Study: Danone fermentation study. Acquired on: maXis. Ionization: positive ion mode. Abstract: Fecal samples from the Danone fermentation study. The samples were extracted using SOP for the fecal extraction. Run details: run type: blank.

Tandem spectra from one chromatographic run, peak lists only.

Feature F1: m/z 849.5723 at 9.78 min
158.9605 | 8; 226.9504 | 14; 805.5276 | 4; 814.5174 | 4; 815.5602 | 5; 826.5622 | 5; 845.5838 | 6; 845.9553 | 3; 846.2571 | 4; 846.5642 | 4; 846.9138 | 12; 846.9898 | 4; 847.1115 | 5; 847.2387 | 9; 847.3325 | 4; 847.5834 | 19; 847.9034 | 5; 849.5746 | 100

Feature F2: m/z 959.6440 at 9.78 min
87.0445 | 4; 157.1218 | 4; 158.9633 | 4; 216.9226 | 3; 226.9525 | 11; 243.9372 | 5; 362.9337 | 3; 430.9177 | 3; 930.6083 | 6; 931.1282 | 3; 936.6332 | 9; 937.1354 | 6; 939.2635 | 3; 957.1524 | 3; 957.1737 | 4; 957.6522 | 4; 957.9949 | 3; 959.6417 | 100

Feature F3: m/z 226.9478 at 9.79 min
90.9765 | 100; 144.1017 | 4; 158.9645 | 27; 184.2081 | 3

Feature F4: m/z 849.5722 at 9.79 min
90.9791 | 7; 184.8862 | 3; 226.9513 | 18; 231.0280 | 3; 294.9315 | 4; 362.9274 | 3; 391.1256 | 3; 820.5561 | 4; 824.6901 | 4; 826.5673 | 13; 827.0476 | 3; 827.5733 | 5; 846.9142 | 6; 847.0934 | 11; 847.2518 | 8; 847.5963 | 15; 847.9838 | 3; 849.5754 | 100

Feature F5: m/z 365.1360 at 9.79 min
90.9765 | 17; 153.0040 | 2; 158.9635 | 22; 159.9617 | 1; 161.0198 | 3; 162.9974 | 2; 226.9517 | 11; 227.9637 | 3; 230.9878 | 2; 239.1272 | 1; 252.8568 | 1; 296.9844 | 1; 307.1372 | 1; 320.1438 | 2; 349.3206 | 1; 363.2132 | 2; 363.2453 | 2; 365.1364 | 100

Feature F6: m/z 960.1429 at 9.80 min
87.0427 | 3; 158.9664 | 3; 226.9504 | 9; 362.9276 | 2; 430.9061 | 2; 488.8762 | 2; 930.6209 | 2; 931.6112 | 2; 936.6382 | 5; 937.1344 | 5; 937.6353 | 3; 937.6779 | 2; 938.6498 | 2; 957.1720 | 6; 957.6728 | 8; 958.0135 | 3; 958.1696 | 4; 960.1438 | 100

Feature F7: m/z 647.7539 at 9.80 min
81.0320 | 3; 87.0457 | 4; 158.9651 | 3; 208.9445 | 3; 226.9513 | 7; 229.1497 | 3; 257.1623 | 3; 314.8246 | 2; 315.2076 | 3; 331.2320 | 2; 337.1064 | 20; 447.8951 | 3; 632.4387 | 2; 642.7411 | 2; 643.4601 | 2; 645.4772 | 2; 645.7800 | 3; 647.7609 | 100

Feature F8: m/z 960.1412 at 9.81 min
81.0314 | 1; 87.0452 | 4; 158.9598 | 2; 226.9507 | 6; 362.9252 | 1; 624.8346 | 1; 907.6217 | 1; 930.6014 | 2; 936.6308 | 5; 937.1304 | 8; 937.6325 | 4; 938.1435 | 2; 957.1630 | 5; 957.6646 | 6; 957.9852 | 1; 958.1633 | 5; 958.3336 | 2; 960.1447 | 100

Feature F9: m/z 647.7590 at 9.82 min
87.0446 | 4; 158.9606 | 7; 226.9489 | 12; 243.9429 | 4; 331.2150 | 3; 337.1024 | 17; 362.9285 | 3; 430.9023 | 3; 475.2882 | 3; 531.3260 | 3; 592.1101 | 3; 611.9802 | 3; 632.1036 | 3; 632.4371 | 3; 647.7602 | 100

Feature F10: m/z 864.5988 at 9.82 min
158.9637 | 14; 226.9524 | 68; 320.8618 | 23; 362.9199 | 25; 430.9202 | 13; 556.8514 | 16; 841.5797 | 26; 841.9124 | 15; 842.2418 | 16; 853.5778 | 13; 860.5773 | 50; 860.9131 | 53; 861.1797 | 13; 861.2629 | 22; 861.5827 | 38; 861.9207 | 39; 862.2803 | 18; 864.5919 | 100

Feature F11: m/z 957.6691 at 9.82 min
87.0452 | 31; 158.9633 | 30; 162.9956 | 13; 198.1254 | 13; 203.1168 | 13; 216.9226 | 16; 226.9541 | 87; 362.9225 | 21; 371.2477 | 15; 887.8046 | 15; 908.1136 | 13; 908.6198 | 15; 914.1392 | 19; 936.6360 | 100; 937.1412 | 56; 937.6503 | 40; 938.1481 | 31; 957.6683 | 54

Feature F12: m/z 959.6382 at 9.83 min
87.0438 | 2; 158.9620 | 2; 216.9244 | 1; 226.9511 | 7; 362.9285 | 2; 430.9052 | 1; 651.8665 | 1; 908.1144 | 1; 931.1199 | 2; 931.6371 | 1; 936.6349 | 4; 937.1329 | 5; 937.6448 | 4; 938.1382 | 2; 957.1662 | 8; 957.3268 | 1; 957.6661 | 9; 959.6403 | 100

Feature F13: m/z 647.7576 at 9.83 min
81.0309 | 6; 87.0435 | 8; 129.9866 | 3; 158.9575 | 4; 226.9506 | 9; 242.9225 | 3; 243.9446 | 3; 257.1647 | 3; 302.2131 | 3; 308.9594 | 3; 337.1030 | 24; 430.9245 | 3; 447.9057 | 7; 458.2951 | 3; 548.3745 | 3; 623.3972 | 3; 645.9371 | 3; 647.7579 | 100

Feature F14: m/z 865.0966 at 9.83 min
90.9767 | 13; 158.9652 | 14; 216.9218 | 8; 226.9507 | 52; 362.9269 | 10; 566.8862 | 10; 699.4510 | 8; 841.9030 | 16; 842.5754 | 9; 860.9111 | 13; 861.2527 | 18; 861.5861 | 33; 861.9293 | 22; 862.2543 | 22; 862.5864 | 12; 863.5619 | 8; 863.5950 | 7; 865.0991 | 100

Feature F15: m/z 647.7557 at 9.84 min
87.0431 | 2; 117.0935 | 2; 158.9627 | 3; 226.9493 | 7; 243.9391 | 4; 337.1021 | 12; 338.0942 | 3; 362.9186 | 2; 371.2376 | 3; 564.2372 | 2; 632.0915 | 3; 632.3079 | 2; 632.7622 | 2; 634.4752 | 2; 642.8649 | 2; 645.4954 | 2; 645.7803 | 3; 647.7598 | 100

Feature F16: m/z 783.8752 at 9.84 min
81.0318 | 1; 226.9482 | 6; 243.9449 | 1; 294.9507 | 1; 362.9306 | 1; 438.2942 | 1; 438.7936 | 1; 505.3335 | 1; 583.3950 | 1; 621.4051 | 1; 641.4373 | 1; 780.5238 | 1; 780.7600 | 2; 781.5701 | 1; 781.8864 | 2; 782.0152 | 1; 782.2225 | 5; 783.8735 | 100

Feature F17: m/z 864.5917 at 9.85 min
158.9636 | 23; 216.9240 | 13; 226.9512 | 40; 320.8563 | 9; 362.9281 | 23; 783.8792 | 9; 841.5823 | 9; 841.8987 | 12; 860.2378 | 15; 860.5823 | 40; 860.9124 | 23; 861.2524 | 23; 861.5438 | 14; 861.5877 | 13; 861.9123 | 30; 862.2504 | 13; 862.5970 | 12; 864.5859 | 100

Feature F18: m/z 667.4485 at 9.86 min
90.9770 | 12; 158.9636 | 30; 226.9509 | 100; 294.9412 | 7; 311.3044 | 7; 362.9235 | 67; 430.9143 | 32; 434.9467 | 5; 498.8959 | 9; 647.4112 | 16; 647.7509 | 15; 648.0945 | 6; 648.4268 | 11; 649.1081 | 8; 651.4391 | 6; 665.3544 | 11; 665.4364 | 9; 667.4532 | 96

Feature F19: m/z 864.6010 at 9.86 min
158.9673 | 17; 216.9234 | 8; 226.9499 | 49; 298.9673 | 8; 498.9006 | 11; 840.7545 | 9; 841.5746 | 9; 841.9142 | 17; 842.5800 | 11; 846.9095 | 9; 860.2395 | 16; 860.5749 | 39; 860.9224 | 48; 861.2501 | 54; 861.5966 | 30; 861.9359 | 18; 862.2514 | 19; 864.6002 | 100

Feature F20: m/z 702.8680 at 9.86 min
90.9767 | 13; 158.9638 | 46; 226.9510 | 100; 227.9494 | 5; 294.9371 | 9; 362.9301 | 15; 401.9551 | 7; 430.9156 | 42; 498.8834 | 10; 566.8855 | 10; 648.4345 | 6; 698.9474 | 10; 699.4735 | 23; 699.7265 | 10; 699.9689 | 19; 700.5004 | 5; 700.7623 | 10; 701.1334 | 6

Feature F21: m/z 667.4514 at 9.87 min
101.0941 | 6; 117.0906 | 5; 158.9626 | 31; 200.1172 | 7; 226.9498 | 100; 244.1697 | 8; 308.9938 | 4; 326.8773 | 5; 362.8893 | 5; 362.9258 | 53; 399.1807 | 5; 430.9118 | 22; 560.4149 | 5; 622.0361 | 4; 647.4570 | 6; 651.1955 | 5; 664.9402 | 7; 667.4552 | 97

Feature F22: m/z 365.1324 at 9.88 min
90.9763 | 19; 91.9786 | 2; 92.9827 | 1; 146.0959 | 1; 150.1263 | 1; 158.9629 | 19; 162.9691 | 1; 162.9970 | 1; 163.0789 | 1; 184.8840 | 3; 226.8219 | 1; 226.9470 | 16; 227.9400 | 1; 228.9589 | 1; 252.8776 | 1; 296.9493 | 1; 363.2438 | 2; 365.1342 | 100

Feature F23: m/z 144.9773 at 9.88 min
121.9652 | 100; 123.9643 | 5; 131.9603 | 16; 144.9812 | 35

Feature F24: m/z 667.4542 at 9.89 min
90.9757 | 10; 158.9618 | 12; 216.9169 | 3; 226.9501 | 52; 227.9548 | 3; 294.9436 | 5; 362.9243 | 45; 430.9119 | 26; 460.9230 | 5; 498.9058 | 4; 590.8325 | 5; 646.9313 | 3; 647.4142 | 8; 647.7527 | 5; 648.1006 | 6; 664.4629 | 4; 665.4404 | 4; 667.4539 | 100

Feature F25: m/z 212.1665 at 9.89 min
84.0782 | 4; 97.1012 | 3; 128.9397 | 3; 130.0852 | 100; 131.0892 | 5; 132.0962 | 3; 155.1464 | 3; 170.1838 | 3; 184.1187 | 3

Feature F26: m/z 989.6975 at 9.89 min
226.9517 | 62; 430.9224 | 15; 447.8996 | 13; 498.8909 | 10; 676.6396 | 7; 716.8623 | 7; 719.8561 | 7; 787.8264 | 9; 937.1246 | 7; 959.6321 | 48; 960.1445 | 41; 960.2112 | 10; 960.6375 | 17; 961.1400 | 9; 966.1274 | 8; 966.1940 | 7; 987.1990 | 6; 989.6856 | 100

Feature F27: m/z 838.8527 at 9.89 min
158.9619 | 36; 226.9502 | 100; 294.9400 | 10; 362.9235 | 20; 430.9113 | 23; 498.8985 | 10; 525.0365 | 7; 566.8854 | 22; 634.8715 | 8; 659.4245 | 8; 702.8628 | 14; 783.5394 | 20; 783.8731 | 22; 784.4807 | 7; 784.5360 | 9; 820.5623 | 8; 835.5469 | 10; 837.2175 | 8

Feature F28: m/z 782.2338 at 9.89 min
158.9637 | 32; 226.9496 | 100; 258.1761 | 30; 362.9288 | 28; 409.2634 | 35; 467.3056 | 36; 467.8139 | 25; 496.8318 | 44; 497.3367 | 26; 505.3368 | 28; 583.8885 | 30; 737.5162 | 45; 748.5127 | 31; 778.5132 | 26; 779.5200 | 66; 780.2148 | 36; 780.5181 | 49

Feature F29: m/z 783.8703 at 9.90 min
99.0780 | 1; 157.1191 | 1; 175.1305 | 1; 226.9507 | 2; 267.1752 | 1; 325.2154 | 1; 362.9225 | 1; 496.3280 | 1; 563.3726 | 1; 583.3860 | 1; 641.4194 | 1; 679.4550 | 1; 699.4750 | 1; 776.5479 | 1; 781.5176 | 1; 781.8937 | 5; 782.2242 | 5; 783.8704 | 100

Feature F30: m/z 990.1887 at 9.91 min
90.9765 | 8; 226.9521 | 37; 337.0904 | 5; 362.9289 | 9; 430.9215 | 7; 451.1678 | 5; 515.8952 | 6; 583.8740 | 6; 719.8533 | 5; 959.5839 | 7; 959.6462 | 17; 960.1328 | 16; 960.6359 | 11; 987.1640 | 5; 987.2126 | 6; 988.6118 | 9; 988.6815 | 26; 990.1878 | 100

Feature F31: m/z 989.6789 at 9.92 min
158.9669 | 11; 226.9307 | 9; 226.9524 | 26; 274.9578 | 9; 320.8595 | 7; 362.9206 | 10; 379.9186 | 7; 430.9185 | 6; 770.8625 | 6; 959.6304 | 29; 960.1420 | 35; 960.6378 | 9; 961.1511 | 9; 986.6799 | 15; 987.2206 | 11; 987.7205 | 8; 987.9256 | 6; 989.6746 | 100

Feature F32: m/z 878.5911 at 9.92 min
158.9640 | 12; 226.9498 | 62; 294.9385 | 10; 336.9215 | 12; 362.9225 | 15; 430.9116 | 16; 560.5175 | 11; 588.1391 | 9; 811.7421 | 10; 844.0426 | 11; 844.1033 | 9; 845.0582 | 11; 851.0811 | 8; 861.2858 | 9; 871.7446 | 9; 876.6074 | 10; 876.9226 | 11; 878.5943 | 100

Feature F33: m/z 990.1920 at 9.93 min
158.9644 | 11; 226.9500 | 22; 310.9225 | 5; 420.8845 | 9; 430.9095 | 13; 651.8788 | 6; 699.9768 | 4; 919.3046 | 6; 959.6390 | 13; 960.1400 | 4; 960.6325 | 9; 961.6512 | 4; 965.6537 | 5; 966.6746 | 5; 987.1768 | 5; 987.6884 | 4; 988.6600 | 60; 990.1830 | 100

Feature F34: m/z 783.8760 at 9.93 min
117.0924 | 2; 158.9632 | 3; 226.9491 | 3; 247.8324 | 2; 267.1759 | 1; 305.8695 | 2; 362.9122 | 1; 363.9064 | 1; 446.8822 | 1; 487.3316 | 1; 515.8818 | 1; 583.3917 | 1; 621.4222 | 1; 780.5210 | 1; 781.5001 | 1; 781.8884 | 2; 782.2195 | 5; 783.8716 | 100

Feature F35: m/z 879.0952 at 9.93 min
158.9586 | 8; 226.9511 | 80; 268.9612 | 8; 336.9223 | 10; 343.2237 | 11; 401.9272 | 9; 430.9146 | 8; 470.9446 | 8; 855.5835 | 23; 860.2189 | 11; 860.9292 | 17; 861.5645 | 9; 873.8859 | 10; 876.3401 | 12; 876.6215 | 18; 876.7036 | 9; 876.9828 | 11; 879.0931 | 100

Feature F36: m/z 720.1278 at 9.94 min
158.9636 | 14; 200.9518 | 10; 226.9505 | 100; 296.8988 | 10; 320.8614 | 10; 362.9191 | 18; 430.9108 | 19; 446.8244 | 11; 562.3714 | 10; 622.3953 | 9; 622.4275 | 9; 650.8654 | 9; 667.4549 | 37; 667.7934 | 10; 688.3888 | 12; 700.2457 | 10; 717.7742 | 10; 720.1294 | 39

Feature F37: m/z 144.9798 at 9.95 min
121.9652 | 100; 123.9650 | 2; 131.9607 | 13; 144.9807 | 32

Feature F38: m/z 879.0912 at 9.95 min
158.9621 | 11; 200.9516 | 7; 226.9519 | 20; 227.9550 | 5; 336.9218 | 6; 362.9294 | 12; 430.9174 | 8; 844.0577 | 9; 844.5502 | 7; 845.5905 | 8; 855.5819 | 9; 858.0753 | 6; 861.6030 | 5; 875.1091 | 7; 876.1414 | 6; 876.6008 | 7; 877.1237 | 6; 879.0969 | 100

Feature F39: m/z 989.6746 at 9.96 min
87.0449 | 3; 158.9646 | 6; 200.9487 | 3; 226.9517 | 18; 362.9258 | 3; 430.9138 | 7; 787.8336 | 3; 959.6434 | 4; 960.1359 | 5; 960.6615 | 4; 965.6402 | 4; 966.1547 | 7; 966.6499 | 6; 986.1742 | 7; 986.6884 | 14; 987.1927 | 7; 987.7034 | 5; 989.6733 | 100

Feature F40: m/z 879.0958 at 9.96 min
158.9664 | 12; 217.0983 | 6; 226.9508 | 26; 430.9044 | 8; 745.8636 | 5; 798.5496 | 5; 823.7681 | 5; 832.5521 | 5; 832.9026 | 9; 849.4195 | 5; 855.5806 | 5; 856.0865 | 16; 860.9218 | 8; 861.5986 | 6; 864.1511 | 5; 876.6183 | 6; 877.5417 | 6; 879.0997 | 100

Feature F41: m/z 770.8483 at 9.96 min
90.9776 | 12; 101.0966 | 8; 158.9619 | 29; 162.9989 | 5; 226.9509 | 100; 233.1727 | 4; 265.9641 | 5; 294.9406 | 4; 301.2216 | 5; 362.9200 | 12; 430.9118 | 16; 498.8861 | 13; 566.8867 | 13; 634.8705 | 5; 733.9995 | 6; 767.2815 | 5; 767.5167 | 11; 768.6422 | 8

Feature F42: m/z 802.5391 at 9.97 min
158.9641 | 23; 226.9507 | 100; 362.9272 | 22; 430.9070 | 34; 498.8973 | 34; 566.8921 | 7; 598.8276 | 6; 782.8934 | 11; 783.5332 | 45; 783.8783 | 57; 784.2054 | 44; 784.5356 | 13; 798.5467 | 8; 798.6628 | 7; 799.4756 | 7; 799.5676 | 7; 800.5272 | 7; 802.5366 | 58

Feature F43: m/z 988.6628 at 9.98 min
87.0463 | 3; 158.9636 | 6; 226.9507 | 16; 227.9473 | 2; 379.9211 | 2; 430.9124 | 3; 447.8932 | 2; 624.8412 | 3; 719.8713 | 3; 907.6277 | 2; 959.6383 | 5; 960.1475 | 3; 965.6693 | 4; 966.1492 | 7; 966.6655 | 5; 986.1855 | 6; 986.6901 | 8; 988.6581 | 100

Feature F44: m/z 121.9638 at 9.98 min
121.0899 | 11; 121.8513 | 4; 121.9423 | 3; 121.9654 | 100; 122.0960 | 59

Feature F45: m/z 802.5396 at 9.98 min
90.9759 | 12; 158.9651 | 18; 216.9245 | 13; 226.9500 | 84; 294.9341 | 9; 362.9274 | 16; 430.9082 | 28; 498.9052 | 18; 566.8926 | 8; 783.5449 | 50; 783.8702 | 55; 784.2051 | 35; 784.5419 | 13; 785.2174 | 8; 798.8904 | 10; 799.5455 | 13; 800.6783 | 8; 802.5388 | 100

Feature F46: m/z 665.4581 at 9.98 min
101.0681 | 10; 158.9654 | 30; 226.9488 | 100; 228.9548 | 10; 247.8311 | 19; 294.1870 | 11; 362.9205 | 62; 430.9102 | 63; 597.8315 | 10; 661.7571 | 12; 662.9320 | 11; 663.0707 | 11; 663.4253 | 16; 663.4495 | 19; 665.4598 | 10

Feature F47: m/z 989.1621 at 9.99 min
87.0425 | 2; 158.9596 | 2; 226.9523 | 14; 243.9411 | 2; 362.9230 | 3; 430.9074 | 3; 790.8967 | 2; 943.1629 | 3; 959.6283 | 3; 965.6565 | 9; 966.1451 | 6; 966.6561 | 5; 967.1712 | 2; 986.1687 | 5; 986.3729 | 2; 986.6754 | 7; 987.1867 | 6; 989.1592 | 100

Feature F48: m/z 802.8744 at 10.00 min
158.9626 | 25; 226.9496 | 100; 294.9301 | 14; 324.2267 | 7; 362.9279 | 39; 430.9097 | 28; 498.9052 | 23; 783.1791 | 7; 783.5294 | 54; 783.8717 | 39; 784.2073 | 38; 784.5355 | 23; 791.5325 | 11; 799.5349 | 9; 800.5466 | 9; 800.8990 | 14; 801.2181 | 8; 802.8716 | 79

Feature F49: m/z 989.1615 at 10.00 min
90.9777 | 2; 158.9647 | 3; 216.9221 | 2; 226.9524 | 11; 228.9595 | 2; 430.9102 | 3; 719.8600 | 2; 937.1321 | 2; 959.6399 | 2; 960.6454 | 2; 965.6494 | 9; 966.1682 | 4; 966.6456 | 3; 967.1556 | 2; 986.1896 | 8; 986.6868 | 9; 987.1874 | 3; 989.1614 | 100

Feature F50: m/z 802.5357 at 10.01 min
158.9630 | 20; 226.9510 | 96; 227.9544 | 13; 252.8795 | 8; 362.9238 | 17; 394.8778 | 8; 430.9158 | 33; 498.9041 | 17; 566.8909 | 15; 634.8705 | 12; 783.5350 | 36; 783.8731 | 31; 784.1845 | 14; 784.2244 | 19; 784.5489 | 11; 799.5383 | 11; 800.5356 | 18; 802.5354 | 100

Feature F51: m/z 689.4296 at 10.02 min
90.9774 | 11; 226.9527 | 17; 420.8892 | 21; 556.8561 | 16; 666.7701 | 58; 667.1025 | 37; 667.4570 | 100; 667.7860 | 82; 668.1166 | 32; 669.1272 | 14; 685.4349 | 14; 686.1193 | 47; 686.4495 | 69; 686.7946 | 35; 687.1381 | 23; 687.4702 | 31; 687.7922 | 12; 689.4371 | 31

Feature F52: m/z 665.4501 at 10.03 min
81.0319 | 7; 87.0437 | 13; 90.9770 | 11; 158.9625 | 33; 175.1410 | 7; 186.1219 | 11; 226.9513 | 100; 230.9853 | 6; 337.0940 | 6; 362.9221 | 43; 430.9083 | 26; 553.8040 | 7; 632.4239 | 8; 651.2124 | 6; 651.7695 | 12; 652.1279 | 8; 662.4525 | 8; 665.4493 | 12

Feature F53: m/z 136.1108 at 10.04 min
94.0769 | 1; 117.0526 | 1; 120.0820 | 3; 121.0870 | 11; 134.1021 | 1; 136.1118 | 100

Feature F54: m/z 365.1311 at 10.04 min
90.9759 | 25; 91.0141 | 1; 158.9628 | 21; 159.9655 | 2; 161.8299 | 1; 184.8929 | 2; 226.9494 | 32; 227.9515 | 1; 228.9592 | 2; 243.0925 | 3; 279.1121 | 1; 294.9518 | 1; 318.2877 | 1; 328.3779 | 1; 347.2158 | 1; 362.1108 | 1; 363.2549 | 5; 365.1348 | 100

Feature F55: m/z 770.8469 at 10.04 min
90.9768 | 6; 158.9655 | 25; 174.0508 | 6; 226.9497 | 100; 294.9366 | 6; 299.2952 | 5; 362.9223 | 48; 430.9149 | 17; 498.8999 | 32; 524.3438 | 6; 554.3676 | 7; 566.8925 | 33; 567.8918 | 7; 583.4093 | 8; 634.8649 | 7; 635.8929 | 5; 702.8798 | 9; 758.1890 | 6

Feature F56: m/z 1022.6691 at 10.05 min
158.9635 | 14; 216.9206 | 11; 226.9508 | 62; 362.9413 | 14; 651.8796 | 11; 988.6650 | 87; 989.1677 | 100; 989.4849 | 13; 989.6634 | 44; 990.1736 | 30; 990.6833 | 22; 991.1839 | 14; 1018.1564 | 15; 1018.6893 | 20; 1018.7286 | 21; 1019.1982 | 17; 1019.7026 | 15; 1020.6772 | 13

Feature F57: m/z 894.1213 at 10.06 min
158.9617 | 16; 200.9504 | 11; 216.9218 | 9; 218.9198 | 9; 226.9509 | 59; 294.9367 | 12; 351.0435 | 9; 352.9007 | 11; 353.0512 | 10; 362.9254 | 19; 392.9369 | 9; 490.8734 | 11; 556.8571 | 11; 575.8832 | 15; 760.8262 | 9; 877.6065 | 9; 891.9993 | 11; 894.1216 | 100

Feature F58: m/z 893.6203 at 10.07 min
134.8640 | 9; 157.1250 | 8; 158.9645 | 26; 184.8896 | 9; 216.9140 | 15; 226.9482 | 39; 257.9623 | 7; 354.8895 | 11; 362.9365 | 8; 430.8927 | 9; 488.8712 | 10; 556.8694 | 14; 624.8402 | 8; 691.3450 | 8; 694.8531 | 8; 890.5058 | 10; 891.1807 | 8; 893.6165 | 100

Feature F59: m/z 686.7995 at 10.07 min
101.0703 | 27; 158.9632 | 29; 214.1382 | 19; 226.9530 | 91; 254.7320 | 19; 316.2121 | 22; 354.8952 | 29; 525.3717 | 23; 655.9355 | 18; 666.7738 | 27; 667.1260 | 28; 667.4503 | 80; 667.7945 | 49; 668.7822 | 25; 683.4539 | 19; 683.9286 | 18; 684.4257 | 30; 686.8079 | 100

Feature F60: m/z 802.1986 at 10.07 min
87.0455 | 7; 90.9773 | 8; 158.9645 | 13; 226.9507 | 100; 362.9272 | 24; 430.9095 | 42; 498.8967 | 21; 530.8586 | 7; 624.9830 | 7; 678.4404 | 7; 764.7463 | 7; 783.5429 | 32; 783.8767 | 56; 784.2046 | 12; 784.8812 | 12; 798.2281 | 7; 798.5421 | 12; 800.5685 | 16
